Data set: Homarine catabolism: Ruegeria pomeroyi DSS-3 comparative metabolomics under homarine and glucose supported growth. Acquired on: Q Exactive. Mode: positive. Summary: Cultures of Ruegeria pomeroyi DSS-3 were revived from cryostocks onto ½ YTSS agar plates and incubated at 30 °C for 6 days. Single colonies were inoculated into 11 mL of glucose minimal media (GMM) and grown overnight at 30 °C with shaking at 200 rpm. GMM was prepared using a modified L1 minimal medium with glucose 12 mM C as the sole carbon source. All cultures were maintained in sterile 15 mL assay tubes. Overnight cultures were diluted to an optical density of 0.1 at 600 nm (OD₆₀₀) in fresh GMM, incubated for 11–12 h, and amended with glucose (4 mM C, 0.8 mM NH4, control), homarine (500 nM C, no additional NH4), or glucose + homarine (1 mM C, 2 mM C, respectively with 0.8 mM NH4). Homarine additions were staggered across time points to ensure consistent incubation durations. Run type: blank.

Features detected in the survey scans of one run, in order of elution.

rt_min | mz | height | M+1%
0.39 | 493.3270 | 2.2e4 | -
0.39 | 179.0637 | 1.6e4 | -
0.39 | 143.1067 | 1.5e4 | -
0.41 | 144.0807 | 1.7e4 | -
0.42 | 343.2953 | 4.4e4 | 26
0.44 | 144.9275 | 7.1e4 | -
0.44 | 709.5145 | 1.7e4 | -
0.46 | 127.0726 | 4.1e4 | -
0.46 | 120.0810 | 1.7e4 | -
0.48 | 341.1035 | 1.9e4 | -
0.48 | 162.0087 | 1.5e4 | -
0.48 | 79.0423 | 1.4e4 | -
0.49 | 128.9536 | 1.7e5 | -
0.49 | 91.0296 | 9.7e4 | -
0.51 | 273.2536 | 4.8e4 | -
0.51 | 160.9014 | 1.5e4 | -
0.54 | 84.0643 | 1.1e5 | -
0.54 | 610.1835 | 1.9e4 | -
0.56 | 106.0655 | 1.6e4 | -
0.56 | 140.0107 | 1.6e4 | -
0.59 | 438.3790 | 1.9e4 | -
0.62 | 123.1171 | 1.6e4 | -
0.64 | 62.9825 | 6.0e4 | -
0.64 | 394.3526 | 1.8e4 | -
0.65 | 138.0914 | 8.0e4 | -
0.65 | 230.2478 | 5.6e4 | -
0.65 | 192.1383 | 1.9e4 | -
0.65 | 380.3369 | 1.6e4 | -
0.67 | 105.0743 | 3.8e4 | -
0.68 | 105.0451 | 6.1e4 | -
0.68 | 274.2740 | 4.3e4 | -
0.68 | 134.0965 | 2.2e4 | -
0.68 | 256.0590 | 1.6e4 | -
0.70 | 192.1748 | 2.2e4 | -
0.72 | 132.0557 | 1.6e4 | -
0.75 | 102.1282 | 1.5e5 | -
0.75 | 198.1279 | 2.8e4 | -
0.75 | 538.1633 | 1.9e4 | -
0.77 | 67.0298 | 1.7e4 | -
0.78 | 256.1656 | 2.3e4 | -
0.81 | 133.0761 | 2.5e4 | -
0.81 | 680.4797 | 1.8e4 | -
0.85 | 212.0328 | 2.2e4 | -
0.86 | 127.0739 | 4.1e4 | -
0.86 | 235.0805 | 2.6e4 | -
0.86 | 152.1070 | 1.5e4 | -
0.86 | 186.1854 | 1.4e4 | -
0.88 | 106.0866 | 8.5e4 | -
0.89 | 492.3239 | 6.0e4 | -
0.89 | 313.1757 | 2.6e4 | -
0.89 | 137.0817 | 1.7e4 | -
0.89 | 319.0546 | 1.7e4 | -
0.91 | 175.1230 | 6.6e4 | -
0.91 | 275.1171 | 2.6e4 | -
0.91 | 164.0669 | 2.4e4 | -
0.93 | 182.1904 | 1.6e4 | -
0.94 | 133.0634 | 2.4e4 | -
0.94 | 162.1277 | 1.9e4 | -
0.94 | 244.1908 | 1.5e4 | -
0.96 | 240.1423 | 4.8e4 | -
0.96 | 244.2635 | 2.9e4 | -
0.96 | 275.1752 | 1.5e4 | -
0.98 | 166.0499 | 1.5e4 | -
0.99 | 106.0529 | 4.4e4 | -
0.99 | 115.0950 | 1.6e4 | -
1.01 | 250.9878 | 3.7e4 | -
1.01 | 193.1587 | 1.6e4 | -
1.02 | 258.2792 | 1.6e4 | -
1.04 | 475.2971 | 2.1e4 | -
1.04 | 222.1488 | 1.5e4 | -
1.06 | 316.1881 | 2.7e4 | -
1.06 | 172.0968 | 1.6e4 | -
1.07 | 180.1594 | 4.9e4 | -
1.09 | 202.2166 | 1.5e4 | -
1.10 | 124.0870 | 5.3e4 | -
1.10 | 161.0961 | 4.3e4 | -
1.10 | 137.0822 | 2.3e4 | -
1.10 | 136.0869 | 2.0e4 | -
1.10 | 277.0950 | 1.6e4 | -
1.14 | 294.2063 | 4.8e4 | -
1.14 | 223.0965 | 4.4e4 | -
1.14 | 228.2322 | 1.9e4 | -
1.15 | 250.0510 | 7.3e4 | -
1.15 | 190.0499 | 3.0e4 | -
1.15 | 154.0975 | 1.7e4 | -
1.17 | 400.8873 | 2.2e4 | -
1.17 | 168.1231 | 1.9e4 | -
1.19 | 241.1546 | 7.1e4 | -
1.20 | 194.1176 | 8.1e4 | -
1.22 | 453.2377 | 1.5e5 | 56
1.22 | 790.5877 | 1.1e5 | -
1.22 | 62.0608 | 1.0e5 | -
1.22 | 127.0728 | 7.3e4 | -
1.22 | 426.2323 | 6.6e4 | -
1.23 | 541.2905 | 1.6e5 | -
1.23 | 730.5319 | 1.5e5 | -
1.23 | 656.3488 | 1.4e5 | -
1.23 | 170.1176 | 5.5e4 | -
1.25 | 542.3896 | 1.6e5 | -
1.25 | 586.4150 | 1.4e5 | -
1.25 | 176.1393 | 1.2e5 | -
1.25 | 681.3448 | 1.2e5 | -
1.25 | 600.4304 | 1.2e5 | -
1.25 | 426.2149 | 1.1e5 | -
1.25 | 613.3265 | 8.3e4 | -
1.25 | 440.2857 | 7.1e4 | -
1.25 | 123.9038 | 6.1e4 | -
1.26 | 482.3325 | 1.6e5 | -
1.26 | 63.1421 | 1.6e5 | -
1.26 | 496.3474 | 1.2e5 | -
1.26 | 506.3493 | 1.1e5 | -
1.28 | 658.2903 | 1.6e5 | -
1.28 | 600.3215 | 1.4e5 | -
1.28 | 564.7914 | 1.1e5 | -
1.28 | 512.3439 | 8.6e4 | -
1.28 | 574.4144 | 6.7e4 | -
1.29 | 551.2700 | 1.7e5 | -
1.29 | 446.2918 | 1.3e5 | -
1.29 | 462.3230 | 1.2e5 | -
1.29 | 474.2683 | 8.9e4 | -
1.29 | 252.1660 | 7.8e4 | -
1.29 | 584.3254 | 7.3e4 | -
1.29 | 536.2323 | 7.1e4 | -
1.31 | 668.3488 | 1.4e5 | -
1.31 | 60.0582 | 1.2e5 | -
1.31 | 226.8930 | 1.0e5 | -
1.31 | 624.3135 | 9.8e4 | -
1.31 | 460.3064 | 9.3e4 | -
1.31 | 571.8324 | 8.9e4 | -
1.32 | 611.3291 | 1.5e5 | -
1.32 | 596.2907 | 1.3e5 | -
1.32 | 588.3153 | 1.2e5 | -
1.32 | 514.3583 | 1.1e5 | -
1.32 | 402.2653 | 9.2e4 | -
1.32 | 300.7001 | 8.5e4 | -
1.32 | 432.3124 | 7.9e4 | -
1.34 | 526.2757 | 1.6e5 | -
1.34 | 415.2112 | 1.5e5 | -
1.34 | 444.2227 | 1.4e5 | -
1.34 | 360.2534 | 1.0e5 | -
1.34 | 540.3733 | 9.1e4 | -
1.34 | 504.2420 | 8.9e4 | -
1.34 | 572.4007 | 8.1e4 | -
1.35 | 448.3078 | 1.6e5 | -
1.35 | 508.2382 | 1.1e5 | -
1.35 | 305.2110 | 8.6e4 | -
1.35 | 294.2061 | 8.4e4 | -
1.35 | 427.3096 | 8.0e4 | -
1.35 | 105.0450 | 7.1e4 | -
1.37 | 243.6844 | 1.3e5 | -
1.37 | 454.3013 | 1.2e5 | -
1.37 | 390.2652 | 1.2e5 | -
1.37 | 458.2529 | 1.0e5 | -
1.37 | 428.3222 | 9.2e4 | -
1.37 | 542.3179 | 8.2e4 | -
1.37 | 425.2942 | 7.4e4 | -
1.37 | 376.2326 | 7.2e4 | -
1.37 | 257.1534 | 6.8e4 | -
1.38 | 468.3167 | 1.5e5 | -
1.38 | 330.2065 | 1.3e5 | -
1.38 | 397.1469 | 1.1e5 | -
1.38 | 350.2318 | 9.5e4 | -
1.38 | 492.2429 | 6.9e4 | -
1.40 | 336.2167 | 1.3e5 | -
1.40 | 425.3106 | 1.2e5 | -
1.40 | 346.2384 | 1.1e5 | -
1.40 | 331.1902 | 1.1e5 | -
1.40 | 542.2803 | 1.1e5 | -
1.40 | 375.1650 | 9.8e4 | -
1.40 | 194.1177 | 9.7e4 | -
1.40 | 322.2376 | 8.8e4 | -
1.40 | 319.1387 | 8.8e4 | -
1.40 | 366.2273 | 8.7e4 | -
1.40 | 347.1697 | 7.9e4 | -
1.40 | 350.1961 | 7.2e4 | -
1.40 | 380.2774 | 6.2e4 | -
1.40 | 335.1853 | 5.2e4 | -
1.41 | 72.0815 | 1.6e5 | -
1.41 | 303.1953 | 1.2e5 | -
1.41 | 318.2063 | 9.4e4 | -
1.41 | 299.1641 | 8.7e4 | -
1.41 | 614.3000 | 7.0e4 | -
1.41 | 364.2475 | 5.9e4 | -
1.41 | 362.2327 | 5.8e4 | -
1.43 | 456.3172 | 1.6e5 | -
1.43 | 80.0501 | 1.3e5 | -
1.43 | 358.2374 | 8.7e4 | -
1.43 | 346.2017 | 8.5e4 | -
1.43 | 319.1901 | 8.3e4 | -
1.43 | 471.3359 | 7.2e4 | -
1.43 | 374.2326 | 7.0e4 | -
1.43 | 406.2074 | 6.9e4 | -
1.43 | 394.2581 | 5.4e4 | -
1.44 | 84.0643 | 1.5e5 | -
1.44 | 380.1915 | 1.3e5 | -
1.44 | 424.3263 | 1.2e5 | -
1.44 | 426.2331 | 1.1e5 | -
1.44 | 300.2170 | 1.0e5 | -
1.44 | 421.2259 | 1.0e5 | -
1.44 | 269.1537 | 7.8e4 | -
